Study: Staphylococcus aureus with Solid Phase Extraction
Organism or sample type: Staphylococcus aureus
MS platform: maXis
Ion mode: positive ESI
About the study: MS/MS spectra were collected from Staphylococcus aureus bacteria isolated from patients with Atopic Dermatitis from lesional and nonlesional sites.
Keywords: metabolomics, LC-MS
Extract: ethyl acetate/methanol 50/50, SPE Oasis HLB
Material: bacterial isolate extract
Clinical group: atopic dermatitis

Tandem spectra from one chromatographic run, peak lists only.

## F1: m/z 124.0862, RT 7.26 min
(123.0903 | 60),(123.9635 | 88),(124.0323 | 46),(124.0654 | 115),(124.0869 | 999)

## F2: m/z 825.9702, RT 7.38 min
(234.9317 | 162),(237.9676 | 130),(261.1862 | 120),(263.9006 | 162),(268.9241 | 116),(280.9034 | 141),(286.1382 | 211),(307.9105 | 151),(326.9882 | 204),(346.9288 | 162),(357.9148 | 169),(363.9265 | 232),(391.9356 | 130),(431.9428 | 141),(450.9272 | 120),(578.9683 | 183),(581.8787 | 239),(581.9434 | 165),(584.9236 | 158),(658.2714 | 200),(659.9895 | 190),(680.4197 | 169),(693.9696 | 281),(695.9281 | 155),(711.8576 | 123),(767.3726 | 120),(767.4871 | 200),(825.9676 | 999)

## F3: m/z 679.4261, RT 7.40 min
(269.1401 | 723),(307.2730 | 637),(463.2805 | 616),(539.0027 | 999),(557.0507 | 595),(677.3798 | 680)

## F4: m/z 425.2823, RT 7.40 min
(226.9475 | 38),(229.1828 | 45),(331.1344 | 37),(367.1745 | 33),(400.9901 | 30),(423.2301 | 32),(425.2868 | 999)

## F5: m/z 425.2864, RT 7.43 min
(233.0749 | 35),(296.8787 | 18),(343.2012 | 20),(367.2904 | 6),(380.8830 | 8),(385.2473 | 22),(388.7635 | 20),(405.3266 | 14),(411.1582 | 23),(425.2852 | 999)

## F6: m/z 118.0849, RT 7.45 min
(117.9594 | 138),(118.0111 | 179),(118.0861 | 999),(118.3934 | 44)

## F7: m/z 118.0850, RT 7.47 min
(99.0777 | 36),(118.0877 | 999)

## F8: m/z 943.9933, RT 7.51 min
(87.0440 | 242),(181.0722 | 121),(241.1856 | 200),(291.2083 | 157),(324.8311 | 92),(340.1527 | 59),(431.9487 | 144),(679.8793 | 147),(685.5956 | 141),(760.0613 | 49),(774.4979 | 141),(778.9007 | 59),(799.9292 | 43),(807.1508 | 92),(903.2675 | 75),(944.0070 | 999)

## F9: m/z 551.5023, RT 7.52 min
(115.9606 | 147),(299.2597 | 77),(324.8418 | 110),(326.1910 | 59),(355.0912 | 103),(365.1405 | 118),(412.4717 | 44),(508.9511 | 123),(512.2442 | 33),(527.5001 | 77),(528.0198 | 188),(549.9634 | 88),(551.4973 | 999)

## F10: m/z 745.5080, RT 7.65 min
(195.0001 | 999),(196.0046 | 47),(235.2390 | 50),(273.1521 | 65),(367.7595 | 44),(491.1133 | 47),(551.4929 | 107),(552.5049 | 77),(591.4392 | 31),(652.5670 | 36),(669.4149 | 39),(701.7435 | 35),(741.5551 | 39)

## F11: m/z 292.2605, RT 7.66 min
(175.0418 | 229),(268.1639 | 75),(292.2613 | 999)

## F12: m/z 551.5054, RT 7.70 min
(111.1126 | 119),(133.0907 | 96),(235.2474 | 76),(237.1802 | 91),(237.9396 | 113),(238.1372 | 93),(242.2922 | 111),(267.1151 | 132),(271.2690 | 104),(317.9416 | 122),(371.2984 | 37),(486.8859 | 56),(534.5583 | 30),(549.0833 | 74),(551.5032 | 999)
